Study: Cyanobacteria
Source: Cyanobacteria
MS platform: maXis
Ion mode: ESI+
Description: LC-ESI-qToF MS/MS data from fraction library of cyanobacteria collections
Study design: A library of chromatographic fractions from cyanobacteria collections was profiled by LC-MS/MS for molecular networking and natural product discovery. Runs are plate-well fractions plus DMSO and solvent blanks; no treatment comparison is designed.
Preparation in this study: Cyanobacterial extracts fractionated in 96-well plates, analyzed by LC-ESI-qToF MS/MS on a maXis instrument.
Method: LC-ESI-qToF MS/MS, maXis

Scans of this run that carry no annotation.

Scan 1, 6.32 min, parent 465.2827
mz: 153.0549, 155.0690, 156.0756, 169.0555, 181.1635, 214.0803, 223.0392, 227.0872, 241.1033, 266.0965, 287.1322, 327.1815, 335.1466, 336.1454, 336.1826, 337.1553, 367.2080, 447.2691, 451.3008, 462.9230, 463.3026, 465.2807
Int.: 6, 13, 7, 6, 6, 10, 5, 15, 9, 6, 7, 8, 63, 20, 6, 7, 8, 14, 8, 6, 100, 80

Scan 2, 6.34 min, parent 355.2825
mz: 353.2664, 355.2827
Int.: 51, 100

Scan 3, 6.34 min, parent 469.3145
mz: 110.0312, 111.0402, 128.0443, 155.0670, 214.0823, 227.0891, 241.1043, 246.0697, 258.9824, 269.1389, 270.1340, 287.6886, 298.1754, 327.1773, 331.1735, 336.1475, 337.1459, 451.3016, 466.2849, 466.5296, 467.5378, 469.3135
Int.: 9, 6, 4, 7, 8, 15, 8, 9, 4, 11, 6, 5, 8, 8, 6, 7, 6, 8, 8, 5, 7, 100

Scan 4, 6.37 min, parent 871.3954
mz: 236.0121, 239.1596, 253.0809, 295.1190, 367.1359, 395.1695, 399.1680, 409.1858, 467.1873, 485.2025, 500.2273, 509.2282, 518.2095, 571.2318, 572.2410, 595.2751, 597.2796, 617.2912, 767.3469, 768.3652, 838.3612, 871.3926
Int.: 13, 11, 11, 14, 15, 15, 18, 12, 14, 14, 11, 20, 12, 15, 14, 12, 12, 13, 16, 13, 11, 100

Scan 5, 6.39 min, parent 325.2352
mz: 129.0913, 135.1151, 141.0707, 143.1658, 147.1140, 149.1301, 163.1176, 169.1199, 182.1503, 186.8271, 210.1233, 211.1284, 249.1766, 271.1848, 285.2779, 306.1960, 307.2652, 308.2682, 322.7225, 323.2214, 323.2545, 325.2333
Int.: 8, 7, 7, 8, 12, 8, 9, 7, 7, 9, 11, 8, 8, 7, 8, 8, 16, 9, 8, 13, 15, 100

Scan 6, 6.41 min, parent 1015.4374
mz: 107.0891, 211.1459, 282.1073, 367.1400, 368.1300, 385.1571, 515.2154, 539.1959, 540.2044, 557.2272, 557.9915, 567.2519, 644.2616, 706.7499, 717.1958, 730.2941, 739.3124, 815.3308, 826.3558, 844.9103, 913.3813, 1015.4350
Int.: 11, 8, 19, 15, 14, 9, 9, 18, 8, 10, 11, 12, 9, 9, 10, 16, 11, 17, 12, 9, 9, 100

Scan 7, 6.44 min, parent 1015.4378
mz: 156.0728, 218.9263, 281.1018, 282.1153, 309.1328, 355.2794, 367.1392, 369.1480, 480.3228, 481.2014, 557.2215, 567.2419, 568.2397, 626.2446, 643.2554, 653.2924, 729.2950, 739.3083, 740.3228, 815.3333, 825.3220, 1015.4369
Int.: 11, 11, 10, 11, 14, 13, 20, 11, 11, 15, 13, 14, 15, 15, 11, 14, 14, 13, 11, 20, 16, 100

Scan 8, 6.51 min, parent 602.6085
mz: 158.9628, 189.1601, 201.1110, 269.1337, 270.3141, 271.3194, 272.3243, 278.1411, 295.2142, 299.1496, 311.2490, 366.2341, 381.1731, 389.0627, 443.3328, 489.2621, 540.1575, 561.3527, 585.4235, 599.5012, 600.5999, 602.6044
Int.: 5, 5, 5, 5, 100, 20, 6, 5, 5, 5, 4, 4, 5, 4, 6, 4, 4, 4, 5, 5, 6, 12

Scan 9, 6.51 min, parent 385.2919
mz: 117.0676, 137.1225, 155.0376, 157.1088, 159.0833, 192.0094, 214.9250, 229.0321, 232.1541, 242.0369, 251.1407, 263.1723, 267.1740, 274.9802, 293.1911, 303.1768, 351.1684, 367.2301, 370.2797, 383.2392, 383.2878, 385.2913
Int.: 9, 8, 7, 11, 9, 8, 8, 8, 10, 9, 8, 10, 8, 8, 9, 10, 9, 8, 8, 8, 9, 100

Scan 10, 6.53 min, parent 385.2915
mz: 141.0728, 162.9699, 175.1172, 191.1139, 243.1402, 251.2162, 255.0858, 263.2224, 277.2420, 285.1731, 307.2272, 318.6767, 325.2422, 334.1665, 346.6781, 347.2480, 356.2061, 357.1608, 369.3215, 383.1336, 383.2318, 385.2895
Int.: 8, 9, 10, 9, 9, 9, 8, 9, 9, 15, 8, 9, 10, 7, 9, 9, 7, 7, 8, 8, 15, 100

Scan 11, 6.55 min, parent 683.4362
mz: 353.2651, 355.1064, 355.2805, 356.2820, 379.1858
Int.: 22, 4, 100, 11, 5

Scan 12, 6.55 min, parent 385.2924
mz: 165.0550, 171.8953, 199.0698, 208.1055, 221.1018, 237.1539, 257.2201, 267.1625, 279.0379, 285.1730, 301.0319, 318.1512, 325.2359, 328.2302, 336.1890, 341.2002, 347.2202, 365.2238, 383.0793, 383.2202, 383.2802, 385.2910
Int.: 2, 2, 3, 2, 2, 2, 2, 4, 2, 4, 2, 2, 4, 2, 2, 4, 2, 2, 2, 3, 2, 100

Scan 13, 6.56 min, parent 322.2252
mz: 50.9189, 129.0392, 149.0230, 159.0782, 189.0916, 195.2023, 211.2076, 217.1217, 249.1543, 265.2556, 283.2695, 284.2585, 285.1696, 285.2345, 286.1811, 296.1073, 301.1666, 305.2494, 307.2623, 313.7151, 320.2278, 322.2261
Int.: 32, 30, 27, 36, 32, 28, 57, 36, 27, 28, 32, 32, 40, 100, 27, 28, 30, 28, 34, 36, 30, 62

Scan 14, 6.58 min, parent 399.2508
mz: 120.0910, 131.0798, 213.1460, 280.2263, 283.1822, 297.0261, 317.3710, 320.7946, 323.2534, 324.9431, 325.2325, 335.2885, 339.2165, 347.1112, 356.1828, 357.0862, 377.2047, 381.2160, 393.2417, 397.2445, 397.2877, 399.2502
Int.: 3, 3, 3, 3, 3, 3, 3, 3, 11, 3, 5, 3, 3, 3, 3, 4, 4, 3, 4, 7, 12, 100

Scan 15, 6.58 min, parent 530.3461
mz: 109.0629, 119.0442, 160.0740, 175.0937, 179.1250, 257.1087, 283.1893, 325.2409, 333.1309, 339.0014, 341.1779, 347.1075, 387.2317, 393.2077, 415.7126, 432.1029, 442.2956, 452.1685, 492.3665, 498.9377, 527.3978, 530.3450
Int.: 8, 8, 9, 10, 8, 8, 9, 8, 10, 8, 9, 7, 9, 10, 9, 8, 15, 8, 8, 7, 9, 100

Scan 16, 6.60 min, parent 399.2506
mz: 133.0858, 173.0351, 190.0207, 190.0893, 208.1086, 211.1371, 229.1979, 257.1745, 269.2219, 287.0339, 299.1876, 299.2323, 328.6669, 333.2980, 348.2357, 362.2463, 365.2028, 367.1756, 377.1312, 397.2372, 397.2890, 399.2500
Int.: 7, 4, 4, 3, 4, 4, 3, 4, 4, 4, 4, 3, 4, 6, 4, 3, 3, 3, 4, 6, 10, 100

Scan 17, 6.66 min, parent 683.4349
mz: 287.1449, 353.2646, 355.2799, 356.2816, 553.8890, 681.3769, 683.4341
Int.: 5, 5, 100, 15, 5, 5, 13

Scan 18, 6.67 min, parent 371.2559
mz: 121.0655, 129.0662, 157.0937, 177.1749, 200.1297, 209.2266, 233.1526, 234.0713, 241.2724, 277.2586, 284.2885, 299.1664, 306.1572, 313.0349, 330.1728, 339.1475, 343.1544, 365.0653, 369.2585, 369.2977, 369.3445, 371.2547
Int.: 5, 4, 3, 4, 5, 4, 4, 4, 4, 3, 4, 3, 4, 3, 4, 4, 3, 4, 21, 8, 5, 100

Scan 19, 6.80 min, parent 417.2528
mz: 175.1465, 202.0946, 220.9305, 233.0649, 239.1694, 239.9208, 247.2138, 257.1758, 258.1834, 263.1015, 264.2003, 283.1900, 284.2018, 320.1855, 335.1866, 357.1841, 359.2257, 371.2522, 383.0019, 389.2636, 414.2950, 417.2520
Int.: 10, 11, 11, 9, 27, 8, 9, 17, 9, 9, 9, 11, 9, 9, 9, 11, 8, 22, 10, 9, 13, 100

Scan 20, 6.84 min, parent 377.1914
mz: 111.1116, 133.0853, 177.1646, 178.1223, 179.1144, 186.0471, 194.0697, 195.0568, 195.1213, 196.1217, 201.0672, 221.0729, 231.0795, 237.0896, 239.0810, 282.6873, 309.2026, 310.2046, 311.2070, 311.2548, 329.2157
Int.: 4, 5, 4, 5, 5, 5, 5, 9, 31, 5, 8, 4, 4, 4, 4, 5, 100, 29, 7, 4, 5

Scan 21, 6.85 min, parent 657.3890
mz: 111.1165, 127.0067, 214.1206, 215.0574, 233.0677, 283.1182, 309.1996, 325.1672, 326.1688, 331.1832, 343.1740, 355.2824, 367.2456, 368.2431, 371.1729, 372.1756, 373.2253, 389.1836, 390.1868, 523.1831, 655.3026, 657.3914
Int.: 21, 16, 9, 29, 16, 9, 13, 22, 13, 8, 13, 14, 13, 9, 100, 28, 8, 38, 12, 9, 11, 17

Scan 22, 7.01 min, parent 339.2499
mz: 149.0937, 153.1051, 158.9730, 162.9702, 204.1795, 205.7695, 207.1679, 211.0070, 228.2287, 231.1017, 239.1722, 253.2110, 281.1700, 286.7171, 291.1115, 301.1221, 301.1497, 313.1657, 320.2210, 335.2449, 337.2688, 339.2489
Int.: 5, 10, 4, 5, 4, 5, 5, 4, 5, 6, 6, 5, 6, 5, 5, 4, 5, 5, 5, 4, 49, 100

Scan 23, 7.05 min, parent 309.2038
mz: 104.9839, 111.1154, 131.1752, 135.1184, 147.1093, 153.0882, 158.9675, 161.0937, 221.1463, 223.1600, 228.1400, 231.1236, 231.1569, 239.1468, 245.0180, 247.2411, 268.0436, 270.9613, 290.2789, 290.9001, 307.0315, 309.2027
Int.: 4, 3, 4, 3, 3, 4, 3, 5, 5, 3, 3, 5, 4, 3, 3, 6, 4, 3, 4, 3, 3, 100

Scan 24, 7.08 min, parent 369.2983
mz: 107.0682, 123.1173, 129.0709, 141.0917, 142.0792, 147.0252, 150.1353, 152.0042, 163.1452, 170.9232, 236.9116, 257.1528, 279.2138, 293.2166, 309.1991, 311.2169, 313.0876, 337.9279, 342.7746, 350.3366, 367.2796, 369.2959
Int.: 3, 1, 2, 2, 1, 2, 1, 2, 2, 1, 1, 1, 1, 1, 5, 1, 2, 1, 1, 1, 11, 100

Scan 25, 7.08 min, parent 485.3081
mz: 121.0633, 209.1315, 275.1646, 283.2022, 297.2039, 323.1832, 329.2330, 338.2317, 339.2500, 344.2667, 358.2673, 365.1403, 395.2143, 430.9568, 440.5163, 444.3174, 453.2051, 483.2357, 483.3582, 483.4413, 483.5331, 485.3043
Int.: 5, 6, 6, 6, 5, 7, 6, 6, 5, 12, 6, 8, 6, 6, 5, 6, 5, 5, 8, 6, 7, 100

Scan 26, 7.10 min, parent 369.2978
mz: 127.0348, 129.0324, 149.1324, 187.0609, 195.1328, 205.0789, 219.0822, 258.1786, 260.2036, 285.2089, 288.2454, 301.0906, 302.2427, 310.2103, 321.2686, 333.1850, 335.7475, 343.1730, 367.0532, 367.2817, 367.4301, 369.2972
Int.: 1, 1, 1, 1, 1, 1, 1, 1, 1, 1, 1, 1, 1, 2, 1, 1, 1, 1, 1, 14, 1, 100

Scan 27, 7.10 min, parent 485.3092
mz: 90.9247, 175.1515, 182.1072, 231.0998, 251.1473, 268.1092, 282.1952, 322.2325, 327.2249, 328.2441, 329.2333, 331.2660, 337.2554, 344.2763, 351.1570, 355.1740, 369.2213, 422.1893, 439.2603, 483.3409, 483.4093, 485.3071
Int.: 2, 3, 3, 2, 3, 3, 3, 2, 2, 3, 2, 2, 3, 4, 2, 4, 3, 2, 3, 2, 3, 100

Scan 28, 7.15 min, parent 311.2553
mz: 147.1146, 167.1121, 171.0822, 206.0920, 233.1467, 259.1998, 263.1948, 289.1923, 289.3243, 290.0222, 293.2000, 309.1316, 309.2022, 309.3092, 311.2530
Int.: 5, 6, 5, 5, 5, 7, 5, 6, 5, 5, 4, 6, 53, 4, 100

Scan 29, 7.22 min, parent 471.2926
mz: 140.0672, 141.0728, 145.0218, 153.0760, 210.1287, 279.0610, 279.1807, 318.2540, 333.1667, 336.2326, 336.9263, 339.2506, 344.7564, 348.2240, 374.6919, 401.2659, 423.2005, 424.1954, 425.2085, 443.2820, 469.3377, 471.2900
Int.: 9, 16, 8, 8, 8, 7, 8, 7, 9, 8, 8, 7, 7, 8, 7, 11, 11, 7, 7, 8, 7, 100

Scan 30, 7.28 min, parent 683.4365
mz: 95.0471, 152.0929, 160.0865, 161.0878, 171.0641, 218.1261, 223.0893, 229.1196, 278.2441, 306.0428, 355.2803, 356.2829, 357.3006, 393.2590, 420.3393, 441.2527, 469.1737, 544.8165, 560.7636, 607.3434, 681.3029, 683.4313
Int.: 4, 4, 5, 5, 6, 6, 5, 5, 5, 4, 100, 20, 4, 5, 5, 5, 5, 5, 4, 4, 5, 19

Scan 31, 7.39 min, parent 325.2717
mz: 121.1007, 143.0300, 165.1267, 207.1735, 209.1290, 284.2922, 286.2777, 286.3104, 302.1416, 306.2376, 307.2677, 310.2105, 311.2490, 322.7653, 322.8725, 325.2693
Int.: 9, 9, 9, 9, 7, 9, 6, 9, 11, 8, 9, 8, 10, 8, 8, 100

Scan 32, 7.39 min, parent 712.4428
mz: 93.0704, 121.1007, 131.0891, 135.0794, 137.0736, 181.0801, 193.1234, 205.1408, 211.1457, 213.1256, 217.1600, 251.1787, 277.1794, 317.2137, 355.2779, 547.1835, 648.4370, 659.3871, 677.4001, 695.4025, 696.4182, 712.4373
Int.: 5, 5, 6, 11, 5, 6, 8, 6, 9, 8, 5, 6, 5, 11, 11, 6, 5, 8, 11, 16, 6, 100

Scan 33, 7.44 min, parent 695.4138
mz: 97.1012, 226.9795, 314.1913, 339.8740, 342.1711, 347.6861, 351.2766, 355.2806, 356.2920, 443.2346, 454.2318, 577.0792, 578.8549, 605.2897, 640.4390, 652.4724, 658.4857, 671.0625, 678.4141, 689.0566, 693.4709, 695.4120
Int.: 9, 7, 8, 8, 8, 8, 7, 13, 7, 7, 8, 8, 8, 10, 8, 8, 7, 8, 15, 9, 8, 100

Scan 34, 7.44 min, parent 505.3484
mz: 111.0394, 127.0327, 145.1011, 171.0666, 199.0914, 207.2136, 211.1428, 215.0900, 259.1326, 271.2307, 277.0667, 312.9367, 319.2386, 350.7881, 364.2600, 396.8825, 419.2381, 438.2517, 441.3278, 475.2501, 485.3520, 505.3521
Int.: 8, 8, 8, 7, 21, 7, 9, 7, 8, 11, 9, 11, 8, 8, 9, 7, 12, 8, 9, 9, 8, 100

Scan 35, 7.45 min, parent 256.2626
mz: 176.1487, 195.1718, 196.9107, 198.1639, 201.1166, 202.7920, 203.1057, 203.1823, 232.0540, 237.0744, 254.2470, 256.2619
Int.: 9, 7, 9, 12, 9, 10, 9, 8, 8, 8, 10, 100

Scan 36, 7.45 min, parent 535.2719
mz: 201.0320, 227.1505, 237.1451, 251.1155, 260.1621, 263.1594, 305.1624, 341.9466, 347.1853, 349.1684, 487.1845, 488.2209, 489.2674, 493.2389, 502.2379, 503.2055, 504.2520, 507.2838, 515.4316, 517.2537, 518.2672, 535.2691
Int.: 7, 7, 7, 9, 8, 7, 7, 8, 9, 8, 15, 11, 16, 11, 13, 11, 10, 12, 9, 22, 13, 100

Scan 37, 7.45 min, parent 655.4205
mz: 171.9946, 188.0859, 191.1444, 198.9295, 203.1056, 204.1082, 222.1508, 237.1816, 259.1691, 260.1699, 293.2069, 313.2008, 314.8549, 315.1905, 317.2078, 337.2690, 338.2743, 358.1964, 439.2355, 453.1931, 637.4085, 652.0709
Int.: 5, 6, 6, 9, 12, 5, 7, 5, 100, 13, 6, 5, 7, 6, 10, 28, 15, 6, 6, 6, 8, 5

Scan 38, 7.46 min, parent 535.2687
mz: 368.2248, 377.7689, 444.2759, 447.2216, 463.2472, 477.2216, 487.2023, 489.2266, 489.2670, 490.2251, 491.2780, 502.2308, 503.2418, 504.2563, 507.2667, 508.2736, 510.2922, 517.2180, 517.2595, 519.2715, 520.2786, 535.2680
Int.: 7, 7, 7, 8, 11, 9, 7, 15, 10, 15, 7, 8, 8, 11, 13, 9, 9, 14, 20, 21, 6, 100

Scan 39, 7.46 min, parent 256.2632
mz: 95.0877, 98.9713, 107.0230, 123.1130, 127.1493, 174.0969, 187.9984, 195.9192, 208.1744, 210.7842, 212.0749, 212.1619, 216.1316, 226.9824, 234.9370, 237.0957, 239.9975, 243.8516, 256.2627
Int.: 8, 8, 7, 8, 10, 10, 7, 6, 7, 7, 7, 8, 9, 9, 7, 7, 9, 7, 100

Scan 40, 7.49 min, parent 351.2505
mz: 128.0621, 129.0935, 133.0866, 134.9775, 134.9960, 151.0954, 152.1029, 153.0959, 163.0210, 175.1174, 182.1450, 183.2093, 243.2150, 245.2274, 251.1944, 257.1843, 333.3007, 334.3060, 335.2919, 337.3141, 349.1841, 351.2478
Int.: 8, 7, 12, 7, 7, 100, 12, 7, 7, 9, 7, 7, 7, 7, 7, 7, 43, 24, 10, 7, 20, 22

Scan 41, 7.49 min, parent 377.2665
mz: 155.1442, 192.1474, 255.2310, 256.2339, 257.2372, 296.2068, 375.2539
Int.: 4, 4, 100, 15, 6, 5, 5

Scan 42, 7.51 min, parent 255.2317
mz: 119.0877, 125.0976, 131.0070, 136.9713, 151.1422, 181.0938, 187.9961, 194.1308, 202.1173, 207.1738, 212.1333, 212.9864, 214.1236, 217.1896, 226.2218, 227.0698, 233.0924, 235.2090, 239.1654, 246.8198, 253.1384, 255.2305
Int.: 3, 4, 5, 3, 4, 5, 3, 4, 3, 4, 3, 4, 5, 3, 4, 3, 4, 5, 4, 5, 3, 100

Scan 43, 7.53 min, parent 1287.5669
mz: 189.0860, 363.2537, 419.7513, 467.2010, 568.2104, 571.2235, 573.2075, 625.2280, 680.0784, 681.0233, 729.2906, 741.2878, 747.4619, 840.0673, 883.4628, 891.7821, 929.0186, 974.5386, 1066.0292, 1093.3650, 1246.8108, 1287.5669
Int.: 7, 7, 8, 8, 8, 8, 8, 8, 8, 7, 8, 8, 7, 7, 7, 8, 7, 7, 10, 9, 7, 100

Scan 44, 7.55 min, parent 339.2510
mz: 111.0966, 122.1079, 125.1351, 171.9813, 172.0857, 177.0901, 197.1311, 211.0702, 227.0811, 274.1817, 275.1713, 275.2010, 279.2272, 296.1344, 296.1823, 301.2118, 320.2453, 323.1869, 323.2298, 337.1663, 337.2682, 339.2496
Int.: 3, 3, 3, 3, 4, 3, 3, 3, 3, 4, 3, 3, 3, 3, 3, 4, 3, 3, 3, 3, 12, 100

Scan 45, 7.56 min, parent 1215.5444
mz: 226.9472, 272.1259, 273.1150, 339.2500, 345.1518, 369.1646, 419.2375, 454.1590, 509.2231, 539.2181, 682.3214, 682.3950, 682.8682, 743.2958, 744.2817, 803.5028, 840.4420, 854.9751, 941.4164, 1111.4982, 1171.3781, 1215.5348
Int.: 6, 6, 7, 6, 6, 7, 7, 9, 8, 6, 6, 8, 6, 6, 7, 7, 7, 7, 6, 8, 6, 100

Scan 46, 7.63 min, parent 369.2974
mz: 174.0866, 235.0441, 305.1000, 321.1121, 327.1894, 363.0458, 367.1300, 367.2177, 367.3005, 367.7519, 369.2958
Int.: 7, 7, 7, 11, 7, 9, 7, 7, 8, 7, 100

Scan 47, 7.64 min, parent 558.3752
mz: 132.0913, 148.0772, 194.0835, 219.1297, 249.1798, 251.1189, 256.2639, 267.1133, 277.2094, 287.1554, 303.1217, 307.2293, 314.1845, 371.2870, 429.2738, 438.1312, 443.2974, 444.3102, 446.1537, 519.0532, 525.3021, 558.3784
Int.: 7, 7, 7, 7, 7, 7, 9, 7, 7, 8, 9, 7, 7, 8, 8, 8, 8, 7, 8, 8, 7, 100

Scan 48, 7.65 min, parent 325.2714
mz: 125.0575, 160.1319, 180.1494, 189.0919, 209.1867, 252.1607, 255.1467, 263.2629, 285.2766, 286.3028, 304.7461, 307.2418, 322.3366, 322.7655, 323.2611, 323.3418, 325.2691
Int.: 4, 4, 4, 5, 4, 5, 4, 4, 5, 4, 5, 4, 4, 11, 5, 3, 100

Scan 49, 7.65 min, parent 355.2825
mz: 101.0084, 137.1343, 151.1470, 175.1058, 244.2126, 272.1856, 278.2466, 279.2411, 288.9186, 311.0807, 311.7551, 312.7503, 315.1801, 318.6808, 330.2783, 334.7677, 336.2612, 336.7699, 339.2655, 353.1931, 353.2647, 355.2813
Int.: 2, 2, 2, 2, 2, 2, 2, 2, 3, 2, 2, 2, 2, 2, 2, 2, 3, 2, 2, 2, 18, 100

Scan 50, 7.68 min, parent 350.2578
mz: 103.0235, 112.0252, 116.9363, 130.9996, 133.0100, 133.1455, 151.0960, 176.1091, 179.1782, 185.0412, 221.2244, 223.0435, 231.1416, 239.2368, 240.2382, 295.1953, 313.2696, 319.8506, 320.0036, 332.2813, 333.2996, 350.2578
Int.: 6, 7, 7, 14, 6, 6, 6, 7, 6, 7, 7, 9, 33, 25, 7, 14, 7, 6, 6, 8, 13, 100

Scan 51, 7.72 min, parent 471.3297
mz: 162.1303, 175.1385, 183.0298, 205.1190, 217.1278, 218.1967, 287.1081, 292.8528, 295.1812, 328.0683, 337.2814, 362.0717, 402.2176, 415.2401, 451.3564, 454.3593, 468.2844, 468.3560, 468.5339, 469.3099, 469.3622, 471.3278
Int.: 4, 5, 4, 4, 4, 4, 5, 5, 5, 4, 6, 4, 4, 4, 4, 4, 5, 5, 9, 5, 5, 100

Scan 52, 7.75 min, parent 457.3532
mz: 144.0769, 152.9950, 164.1487, 175.1490, 213.1750, 249.1545, 281.2067, 295.1904, 301.2463, 330.8680, 337.2996, 349.0793, 406.1467, 428.3462, 437.3481, 438.0810, 439.3601, 440.3688, 455.2590, 455.3141, 455.7676, 457.3465
Int.: 8, 7, 7, 8, 9, 7, 8, 9, 7, 9, 8, 7, 8, 8, 8, 7, 10, 9, 9, 13, 7, 100

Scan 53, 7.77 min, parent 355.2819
mz: 121.1010, 129.0531, 158.9582, 171.1321, 209.1180, 236.1106, 237.1056, 246.0358, 266.9219, 282.8752, 288.9249, 296.2726, 315.1630, 325.1949, 331.2986, 332.2204, 338.3448, 339.3430, 340.3006, 349.1209, 353.2624, 355.2819
Int.: 2, 1, 1, 1, 2, 2, 1, 2, 1, 1, 1, 1, 1, 1, 1, 1, 2, 1, 2, 1, 11, 100

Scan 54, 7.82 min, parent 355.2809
mz: 97.0933, 137.0572, 155.0871, 157.0538, 220.9298, 224.1278, 226.8204, 232.7943, 283.6883, 291.2164, 295.9668, 309.1773, 313.1978, 318.2399, 322.7293, 336.2145, 336.2595, 337.2587, 339.2930, 341.8948, 353.2653, 355.2819
Int.: 2, 2, 2, 2, 3, 2, 2, 2, 2, 2, 2, 2, 2, 2, 2, 2, 3, 2, 2, 2, 38, 100

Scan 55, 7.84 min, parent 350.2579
mz: 95.0994, 138.1406, 143.0826, 149.0183, 230.1208, 231.1414, 235.2149, 239.2379, 248.1095, 295.1922, 296.1987, 310.1615, 313.1969, 313.2721, 314.2714, 316.2151, 319.9111, 327.2324, 328.2340, 331.2804, 333.2965, 350.2568
Int.: 9, 7, 8, 8, 9, 12, 9, 15, 7, 18, 10, 7, 8, 17, 13, 8, 7, 8, 8, 10, 11, 100

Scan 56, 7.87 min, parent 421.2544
mz: 127.9925, 149.0233, 155.0725, 187.1456, 209.2185, 227.1957, 227.9643, 291.1660, 296.1386, 300.1801, 337.2369, 350.7549, 353.2657, 354.2678, 361.2657, 377.1934, 382.3558, 383.1540, 406.3276, 419.2414, 419.2736, 419.7482
Int.: 5, 5, 7, 5, 5, 5, 5, 5, 6, 8, 5, 6, 100, 24, 5, 5, 6, 5, 9, 7, 16, 5

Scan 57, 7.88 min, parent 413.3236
mz: 111.0381, 139.0710, 165.0860, 204.1085, 295.1942, 296.1987, 297.1989, 312.3458, 313.2086, 313.2646, 331.2086, 345.2452, 350.7736, 352.2892, 353.2682, 369.2303, 387.2399, 393.2485, 397.2716, 410.3091, 411.3115, 413.3206
Int.: 8, 9, 9, 8, 12, 13, 8, 8, 11, 8, 9, 9, 8, 9, 15, 17, 11, 13, 8, 8, 19, 100

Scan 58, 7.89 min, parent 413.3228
mz: 150.0575, 152.9826, 175.1094, 178.1327, 201.1335, 205.0847, 207.0675, 217.1218, 223.1516, 227.1324, 289.1112, 313.1979, 332.2159, 352.2769, 368.2147, 369.2278, 370.2327, 375.2477, 377.3242, 393.3219, 411.3061, 413.3223
Int.: 6, 7, 7, 9, 9, 12, 7, 6, 6, 6, 7, 7, 8, 9, 7, 7, 7, 7, 7, 7, 17, 100

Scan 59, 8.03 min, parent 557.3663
mz: 152.9483, 172.1123, 218.1644, 226.9562, 240.8836, 288.9266, 356.2820, 364.1692, 405.7862, 411.2086, 413.1643, 413.2565, 414.2506, 417.1628, 469.4673, 508.2817, 519.2120, 524.3630, 539.2241, 554.2507, 555.2305, 557.3661
Int.: 1, 1, 1, 1, 1, 2, 2, 1, 1, 1, 1, 2, 2, 1, 1, 1, 1, 1, 1, 1, 2, 100

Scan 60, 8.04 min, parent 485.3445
mz: 97.0131, 134.1142, 161.0905, 211.1170, 226.9468, 289.0879, 305.1696, 318.1340, 331.1616, 340.1937, 355.8839, 376.7567, 414.2695, 444.9901, 482.2767, 482.3498, 482.5276, 483.2413, 483.3236, 483.3485, 483.5258, 485.3448
Int.: 5, 6, 7, 6, 5, 5, 5, 7, 6, 6, 5, 5, 9, 6, 8, 11, 12, 5, 10, 15, 10, 100

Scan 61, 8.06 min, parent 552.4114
mz: 60.9490, 123.1198, 128.0307, 171.1369, 172.1425, 173.1373, 191.1116, 287.1433, 303.2128, 317.1762, 375.3016, 409.2534, 413.2449, 413.2775, 499.4449, 516.2367, 531.8042, 549.1411, 549.2544, 549.3729, 552.4111
Int.: 4, 4, 4, 100, 16, 5, 4, 6, 7, 5, 4, 5, 5, 4, 4, 5, 5, 4, 5, 5, 44

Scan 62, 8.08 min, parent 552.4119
mz: 159.0861, 171.0278, 171.1371, 172.1386, 215.1625, 231.1336, 236.1074, 270.2739, 271.0752, 271.2803, 299.6977, 374.1614, 413.2552, 451.2384, 485.2897, 520.3149, 548.8663, 549.2571, 549.3047, 550.2443, 550.3573, 552.4099
Int.: 7, 6, 100, 41, 6, 7, 7, 11, 8, 7, 7, 7, 10, 7, 6, 7, 7, 6, 8, 17, 7, 78

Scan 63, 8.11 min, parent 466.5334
mz: 117.0527, 121.0615, 144.1081, 150.0309, 189.0865, 241.1556, 267.1363, 282.1991, 284.2993, 309.2267, 379.9546, 387.1930, 388.3570, 399.2537, 421.3467, 422.3543, 445.2758, 448.3933, 452.1775, 463.3022, 463.7877, 466.5316
Int.: 10, 12, 10, 10, 8, 12, 9, 9, 8, 11, 9, 11, 11, 9, 24, 14, 10, 8, 10, 17, 9, 100
